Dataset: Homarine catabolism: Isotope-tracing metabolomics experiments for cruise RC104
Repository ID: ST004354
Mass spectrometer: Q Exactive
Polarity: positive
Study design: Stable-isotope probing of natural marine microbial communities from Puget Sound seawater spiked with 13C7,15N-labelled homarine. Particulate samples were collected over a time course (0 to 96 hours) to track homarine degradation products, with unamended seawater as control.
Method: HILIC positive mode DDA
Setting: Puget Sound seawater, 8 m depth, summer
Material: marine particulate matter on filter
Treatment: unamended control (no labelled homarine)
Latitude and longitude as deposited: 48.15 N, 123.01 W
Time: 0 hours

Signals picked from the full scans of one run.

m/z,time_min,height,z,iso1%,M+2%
240.142,14.13,6.7e3,-,-,-
307.956,14.15,1.4e4,-,-,-
392.287,14.15,1.3e4,-,-,-
512.894,14.15,1.0e4,-,-,-
160.023,14.15,9.9e3,-,-,-
123.015,14.15,9.5e3,-,-,-
315.003,14.15,8.8e3,-,-,-
186.961,14.15,8.4e3,-,-,-
112.100,14.15,8.0e3,-,-,-
195.088,14.15,7.1e3,-,-,-
200.005,14.15,7.0e3,-,-,-
74.531,14.15,6.9e3,-,-,-
304.937,14.17,1.1e4,-,-,-
183.078,14.17,9.3e3,-,-,-
180.997,14.17,8.0e3,-,-,-
164.612,14.17,7.3e3,-,-,-
253.965,14.19,3.7e4,-,-,-
663.861,14.19,1.1e4,-,-,-
201.001,14.19,1.1e4,-,-,-
149.117,14.19,8.4e3,-,-,-
101.028,14.19,8.2e3,-,-,-
198.128,14.19,8.2e3,-,-,-
413.948,14.19,8.0e3,-,-,-
133.063,14.19,7.8e3,-,-,-
199.169,14.19,7.7e3,-,-,-
165.030,14.19,7.4e3,-,-,-
233.980,14.22,3.5e4,-,-,-
232.983,14.22,3.2e4,-,-,-
255.962,14.22,1.1e4,-,-,-
301.952,14.22,1.0e4,-,-,-
273.126,14.22,9.1e3,-,-,-
259.008,14.22,7.7e3,-,-,-
156.983,14.24,2.3e4,-,-,-
168.050,14.24,1.3e4,-,-,-
283.954,14.24,7.1e3,-,-,-
171.959,14.26,3.9e4,-,-,-
120.972,14.26,3.2e4,-,-,-
96.958,14.26,2.3e4,-,-,-
162.929,14.26,1.1e4,-,-,-
418.951,14.26,1.0e4,-,-,-
